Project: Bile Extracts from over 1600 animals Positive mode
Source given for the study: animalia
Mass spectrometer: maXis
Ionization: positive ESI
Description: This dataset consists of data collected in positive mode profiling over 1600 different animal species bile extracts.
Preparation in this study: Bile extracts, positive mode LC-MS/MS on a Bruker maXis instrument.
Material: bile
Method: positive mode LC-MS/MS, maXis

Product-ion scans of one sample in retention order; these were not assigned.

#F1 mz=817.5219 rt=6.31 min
184.072=15%,
413.230=100%,
414.232=23%,
415.237=7%,
815.481=10%

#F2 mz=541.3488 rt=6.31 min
107.079=1%,
109.099=1%,
121.104=1%,
135.120=1%,
140.056=1%,
148.120=1%,
159.125=1%,
184.070=1%,
185.132=2%,
187.137=1%,
191.135=1%,
194.128=1%,
199.120=1%,
217.116=1%,
226.116=1%,
227.154=1%,
247.155=1%,
259.161=1%,
337.190=1%,
337.218=1%,
339.279=1%,
520.230=1%,
523.315=1%,
525.358=1%,
538.334=1%,
539.291=1%,
539.341=1%,
541.348=100%

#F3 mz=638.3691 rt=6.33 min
120.041=58%,
121.099=5%,
138.053=24%,
165.090=100%,
166.092=7%,
184.073=6%,
187.143=4%,
201.160=7%,
245.151=8%,
283.055=5%,
437.308=7%

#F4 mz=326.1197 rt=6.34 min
105.063=4%,
119.084=6%,
121.067=5%,
121.103=5%,
133.101=7%,
136.018=5%,
137.094=8%,
147.116=18%,
175.111=40%,
176.116=7%,
177.125=100%,
178.130=5%,
233.037=4%

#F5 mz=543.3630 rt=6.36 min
140.070=1%,
301.141=1%,
343.183=1%,
541.276=3%,
541.348=23%,
543.364=100%

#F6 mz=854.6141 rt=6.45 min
319.244=4%,
337.246=21%,
338.256=7%,
355.262=23%,
356.266=4%,
399.323=4%,
412.279=18%,
414.300=17%,
415.303=4%,
430.293=100%,
431.299=25%,
432.303=7%,
448.305=34%,
449.309=8%

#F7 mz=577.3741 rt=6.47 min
137.058=100%,
138.060=7%,
141.018=11%,
151.074=7%,
161.058=57%,
162.062=6%,
163.075=18%,
175.077=6%,
177.091=69%,
178.097=6%,
184.072=6%,
191.107=31%,
201.055=12%,
201.091=11%,
202.061=16%,
203.072=50%,
204.072=14%,
233.082=19%,
259.063=7%,
277.067=24%,
279.084=9%,
301.143=18%,
337.130=7%,
466.340=16%,
467.344=8%,
575.341=11%,
575.379=14%,
577.371=8%

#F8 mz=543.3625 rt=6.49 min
106.080=2%,
121.063=3%,
140.065=3%,
149.119=2%,
151.040=2%,
165.084=2%,
173.091=2%,
177.112=2%,
189.160=2%,
203.077=3%,
208.095=2%,
209.111=2%,
247.171=2%,
247.204=7%,
279.086=2%,
290.154=3%,
291.225=5%,
324.146=2%,
341.314=3%,
345.147=3%,
391.167=4%,
502.227=2%,
504.271=2%,
522.266=2%,
523.343=2%,
541.253=5%,
541.351=32%,
543.362=100%

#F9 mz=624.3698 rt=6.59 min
540.006=8%,
622.028=100%,
624.371=14%

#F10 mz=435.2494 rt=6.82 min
107.086=4%,
109.098=3%,
135.112=6%,
145.102=7%,
147.117=11%,
151.074=4%,
159.113=5%,
161.131=5%,
173.131=5%,
177.127=4%,
187.142=5%,
189.128=4%,
199.147=5%,
200.155=3%,
201.155=4%,
213.160=5%,
227.137=3%,
241.163=4%,
319.243=3%,
337.252=10%,
338.244=4%,
354.210=3%,
355.224=7%,
355.258=14%,
356.260=3%,
418.175=4%,
433.276=4%,
435.249=100%

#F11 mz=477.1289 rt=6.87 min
147.115=5%,
175.110=100%,
176.115=13%,
193.122=4%,
326.117=11%

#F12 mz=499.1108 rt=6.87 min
126.020=6%,
348.009=4%,
348.101=100%,
349.108=29%,
350.096=6%,
499.112=34%

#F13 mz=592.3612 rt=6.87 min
120.043=100%,
121.046=7%,
138.052=22%,
185.130=6%,
187.145=4%,
191.146=4%,
337.216=16%,
338.215=6%,
391.296=4%,
437.302=5%

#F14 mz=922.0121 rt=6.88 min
175.100=3%,
184.075=8%,
301.128=2%,
326.121=7%,
327.126=2%,
337.269=1%,
348.088=2%,
349.114=1%,
373.083=1%,
431.297=2%,
443.277=2%,
444.161=2%,
451.236=2%,
470.289=22%,
471.291=11%,
472.301=5%,
492.216=1%,
492.276=1%,
499.064=2%,
499.102=4%,
500.098=2%,
501.093=1%,
559.176=3%,
560.176=2%,
561.167=2%,
789.986=2%,
919.549=2%,
922.011=100%

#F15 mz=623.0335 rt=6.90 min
165.090=16%,
184.071=5%,
245.934=6%,
287.945=8%,
289.945=6%,
329.951=5%,
331.957=12%,
351.953=10%,
353.956=5%,
391.973=5%,
393.969=26%,
395.966=7%,
413.979=18%,
415.971=13%,
455.988=24%,
457.983=9%,
475.997=24%,
477.922=6%,
477.989=36%,
540.010=100%,
540.995=11%,
541.020=11%,
558.020=34%,
619.383=7%,
619.437=24%,
620.444=29%,
621.442=9%,
623.034=85%

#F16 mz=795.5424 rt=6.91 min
133.086=4%,
146.979=10%,
184.072=100%,
185.077=11%,
348.101=8%,
408.166=4%,
506.361=5%,
795.543=82%

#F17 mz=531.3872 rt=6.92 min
189.054=2%,
389.306=2%,
528.314=1%,
528.373=7%,
529.381=28%,
531.385=100%

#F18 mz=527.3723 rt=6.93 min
107.088=2%,
133.104=1%,
141.053=2%,
155.010=2%,
159.117=2%,
173.130=2%,
175.114=2%,
184.074=4%,
194.131=3%,
233.165=2%,
245.192=1%,
257.261=2%,
264.263=1%,
319.201=2%,
337.198=5%,
341.301=8%,
342.313=2%,
450.269=1%,
497.285=2%,
506.337=2%,
506.370=4%,
507.340=1%,
507.379=2%,
510.313=1%,
510.358=2%,
523.252=1%,
525.351=9%,
527.370=100%

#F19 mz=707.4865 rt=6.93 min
133.087=6%,
177.108=4%,
184.073=95%,
185.076=4%,
245.191=5%,
437.235=5%,
481.262=6%,
525.295=5%,
569.312=5%,
613.346=6%,
657.371=5%,
707.491=100%

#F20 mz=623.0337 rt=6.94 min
165.090=23%,
269.936=8%,
289.940=6%,
290.931=5%,
291.939=6%,
331.955=13%,
333.952=7%,
351.965=10%,
352.941=5%,
353.944=11%,
373.961=7%,
393.970=20%,
395.971=7%,
413.978=10%,
415.975=17%,
455.988=26%,
457.985=10%,
475.993=19%,
477.989=39%,
478.985=5%,
540.007=100%,
541.013=9%,
542.007=5%,
558.023=31%,
619.435=52%,
620.438=56%,
621.447=17%,
623.034=93%

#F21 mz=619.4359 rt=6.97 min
165.091=31%,
269.940=4%,
274.928=3%,
287.948=4%,
289.943=7%,
290.935=5%,
311.952=4%,
329.952=5%,
331.951=11%,
351.959=10%,
352.940=4%,
382.072=10%,
391.983=4%,
393.969=19%,
413.976=13%,
415.972=10%,
416.968=3%,
455.991=14%,
457.979=4%,
475.991=19%,
477.908=4%,
477.988=32%,
540.009=70%,
540.997=6%,
558.016=29%,
559.007=4%,
617.168=9%,
619.440=100%

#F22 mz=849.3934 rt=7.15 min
404.163=89%,
405.166=22%,
406.163=6%,
436.189=100%,
437.192=27%,
438.190=7%

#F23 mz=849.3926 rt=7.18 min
184.072=6%,
404.162=100%,
405.166=27%,
406.166=8%,
434.173=21%,
435.181=9%,
436.189=86%,
437.192=23%,
438.192=7%

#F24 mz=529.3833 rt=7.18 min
341.299=2%,
376.143=2%,
377.143=3%,
404.158=2%,
526.349=5%,
527.245=3%,
527.273=4%,
527.369=45%,
529.384=100%

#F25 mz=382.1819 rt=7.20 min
105.069=10%,
107.081=5%,
119.076=5%,
121.063=12%,
133.102=10%,
136.021=8%,
147.079=6%,
147.116=7%,
157.093=4%,
160.087=5%,
161.043=4%,
161.093=100%,
162.097=14%,
163.110=7%,
175.111=31%,
176.115=6%,
197.134=4%,
209.133=5%,
231.174=30%,
232.173=6%,
233.190=71%,
234.193=7%,
363.308=4%,
382.187=5%

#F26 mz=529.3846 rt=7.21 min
106.049=2%,
122.023=2%,
141.020=1%,
144.071=1%,
147.107=2%,
154.055=2%,
159.120=2%,
161.059=2%,
171.115=2%,
184.073=3%,
185.088=2%,
189.165=2%,
194.125=1%,
227.120=1%,
247.108=3%,
267.158=1%,
309.195=2%,
341.306=4%,
376.119=2%,
377.127=2%,
449.338=2%,
509.326=2%,
526.355=5%,
527.186=1%,
527.220=1%,
527.370=31%,
529.385=100%

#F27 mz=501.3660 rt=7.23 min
126.017=1%,
157.099=1%,
158.963=1%,
161.096=1%,
165.084=1%,
187.142=1%,
201.141=1%,
215.065=3%,
216.065=2%,
217.049=2%,
221.082=1%,
238.088=1%,
307.185=2%,
307.258=20%,
308.265=6%,
453.325=2%,
468.432=1%,
481.331=2%,
482.271=1%,
483.338=2%,
484.318=1%,
498.380=1%,
499.339=24%,
501.372=100%

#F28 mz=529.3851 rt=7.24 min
184.073=6%,
247.087=5%,
341.302=5%,
357.230=4%,
376.138=13%,
377.148=4%,
414.268=5%,
485.342=3%,
526.359=4%,
527.260=6%,
527.370=77%,
529.386=100%

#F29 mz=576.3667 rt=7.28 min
120.042=100%,
121.047=16%,
138.053=38%,
187.145=6%,
189.164=14%,
191.140=8%,
201.158=8%,
203.179=5%,
393.318=32%,
394.318=10%,
395.334=5%

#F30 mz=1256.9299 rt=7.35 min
146.983=5%,
184.069=5%,
749.516=14%,
750.501=6%,
808.583=100%,
809.588=41%,
810.591=16%

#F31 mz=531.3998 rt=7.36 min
133.083=8%,
135.104=5%,
137.054=5%,
163.041=5%,
163.148=4%,
173.135=6%,
184.069=6%,
199.111=5%,
227.116=5%,
308.273=5%,
333.191=5%,
336.166=6%,
341.246=4%,
346.054=5%,
349.163=6%,
419.230=5%,
457.263=5%,
473.317=12%,
474.305=5%,
479.216=7%,
493.334=17%,
499.339=5%,
528.270=6%,
528.354=7%,
529.275=6%,
529.352=22%,
531.397=100%

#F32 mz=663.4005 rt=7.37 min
133.086=12%,
135.076=10%,
144.076=7%,
149.095=7%,
161.099=4%,
166.093=7%,
177.090=14%,
188.103=10%,
210.112=6%,
221.130=8%,
245.189=11%,
247.207=7%,
261.219=15%,
289.215=14%,
291.227=6%,
481.257=5%,
525.285=12%,
567.296=5%,
569.314=16%,
570.313=4%,
613.333=11%,
657.358=14%,
660.399=5%,
660.717=12%,
661.048=13%,
661.332=5%,
661.388=15%,
663.403=100%

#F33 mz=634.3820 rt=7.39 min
133.082=3%,
135.076=3%,
161.095=2%,
177.092=4%,
177.108=3%,
179.106=2%,
188.103=2%,
221.124=2%,
245.191=5%,
247.205=3%,
261.220=9%,
264.265=3%,
289.217=6%,
437.229=2%,
481.251=4%,
495.243=2%,
525.290=6%,
526.289=2%,
567.306=2%,
569.313=7%,
583.286=2%,
613.339=7%,
631.361=4%,
631.694=5%,
632.037=3%,
632.377=2%,
634.382=100%

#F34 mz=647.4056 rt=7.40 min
133.061=33%,
133.083=90%,
135.068=28%,
149.095=31%,
166.084=34%,
177.086=49%,
177.115=63%,
184.070=38%,
210.117=27%,
221.108=37%,
245.188=96%,
261.221=90%,
289.215=99%,
290.220=38%,
291.235=37%,
437.239=53%,
469.349=49%,
469.365=50%,
470.375=40%,
481.254=71%,
525.289=100%,
569.315=88%,
613.142=43%,
613.330=92%,
644.019=42%,
644.367=49%,
645.399=31%

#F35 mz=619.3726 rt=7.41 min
133.065=1%,
133.083=2%,
135.078=2%,
149.094=1%,
177.090=2%,
221.116=2%,
245.190=3%,
247.201=1%,
261.220=4%,
289.213=3%,
291.228=1%,
437.235=2%,
481.265=3%,
525.287=4%,
526.281=1%,
540.008=5%,
567.304=2%,
569.310=5%,
570.319=1%,
613.339=4%,
616.687=6%,
617.016=7%,
617.354=6%,
617.700=2%,
619.372=100%

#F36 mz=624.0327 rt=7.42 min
430.291=7%,
540.007=6%,
622.030=100%,
624.031=11%

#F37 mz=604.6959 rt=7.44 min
133.083=2%,
135.077=2%,
149.090=1%,
165.090=1%,
177.090=2%,
221.119=1%,
245.189=2%,
247.199=1%,
261.219=4%,
289.217=2%,
393.206=1%,
437.232=2%,
481.261=3%,
525.280=3%,
526.292=2%,
569.308=4%,
570.305=1%,
602.008=7%,
602.344=7%,
602.683=5%,
603.020=2%,
604.695=100%

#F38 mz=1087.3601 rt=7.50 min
555.173=100%,
556.176=33%,
557.172=12%

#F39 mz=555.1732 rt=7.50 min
404.163=100%,
405.166=26%,
406.163=6%,
555.173=55%

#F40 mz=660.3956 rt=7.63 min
103.037=1%,
133.083=1%,
245.186=1%,
289.215=1%,
495.248=1%,
631.395=1%,
660.396=100%

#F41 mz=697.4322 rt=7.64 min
103.039=1%,
131.070=1%,
133.086=3%,
166.092=1%,
175.095=1%,
177.095=1%,
184.074=1%,
221.134=1%,
245.186=1%,
261.201=1%,
261.228=1%,
265.148=1%,
289.217=1%,
481.264=1%,
525.291=1%,
569.308=1%,
625.391=1%,
627.349=1%,
627.861=1%,
631.401=1%,
631.893=1%,
657.359=1%,
693.405=1%,
693.908=3%,
694.400=2%,
694.909=1%,
695.413=1%,
697.433=100%

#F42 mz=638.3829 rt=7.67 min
103.037=1%,
131.070=1%,
133.062=1%,
133.086=1%,
135.077=1%,
147.082=1%,
175.093=1%,
177.093=1%,
241.139=1%,
245.186=1%,
247.208=1%,
261.218=1%,
264.268=1%,
265.269=1%,
289.209=1%,
393.206=1%,
413.279=1%,
451.215=1%,
495.248=1%,
583.282=1%,
605.350=2%,
605.850=1%,
609.379=2%,
609.875=1%,
625.397=1%,
636.392=1%,
638.383=100%

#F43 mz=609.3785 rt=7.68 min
605.850=1%,
609.379=100%

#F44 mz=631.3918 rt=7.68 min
133.084=1%,
437.237=1%,
481.267=1%,
627.866=1%,
628.367=1%,
631.392=100%

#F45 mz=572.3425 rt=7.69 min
133.087=1%,
418.183=1%,
419.169=1%,
543.331=1%,
543.841=1%,
569.188=1%,
570.195=1%,
572.341=100%

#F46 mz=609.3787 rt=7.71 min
131.071=1%,
133.085=1%,
135.078=1%,
177.101=1%,
199.097=1%,
245.191=1%,
261.212=1%,
289.220=1%,
437.240=1%,
481.252=1%,
537.339=1%,
581.374=1%,
605.861=1%,
606.357=1%,
609.378=100%

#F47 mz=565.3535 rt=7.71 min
418.182=2%,
565.352=100%

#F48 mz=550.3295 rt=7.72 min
147.078=14%,
161.096=44%,
162.101=8%,
164.017=5%,
165.093=4%,
175.111=100%,
176.113=19%,
189.126=36%,
190.127=7%,
203.141=8%,
231.175=5%,
245.188=41%,
246.194=12%,
396.197=80%,
397.200=43%,
398.193=11%,
550.327=59%

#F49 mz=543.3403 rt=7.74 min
161.094=1%,
175.110=2%,
189.127=1%,
245.187=1%,
396.198=3%,
537.340=1%,
543.339=100%

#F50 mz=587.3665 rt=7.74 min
107.082=1%,
133.089=2%,
135.083=1%,
155.071=1%,
171.059=2%,
175.100=1%,
177.094=2%,
179.102=1%,
184.074=1%,
199.097=1%,
219.178=1%,
261.216=1%,
262.225=1%,
331.174=1%,
349.175=1%,
394.212=1%,
437.232=1%,
481.266=1%,
493.314=1%,
495.248=1%,
538.334=1%,
558.009=1%,
581.332=1%,
581.359=1%,
584.843=1%,
585.349=1%,
585.407=1%,
587.365=100%

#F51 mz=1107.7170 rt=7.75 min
131.047=1%,
131.080=1%,
133.083=1%,
170.073=1%,
175.096=1%,
179.105=1%,
184.069=2%,
219.122=1%,
254.128=1%,
269.162=1%,
353.213=1%,
396.179=1%,
396.204=2%,
559.338=1%,
569.198=3%,
570.174=1%,
647.164=2%,
649.143=1%,
649.172=1%,
780.536=1%,
786.587=1%,
808.477=1%,
808.580=3%,
809.581=1%,
1102.652=1%,
1102.781=1%,
1104.767=1%,
1107.723=100%
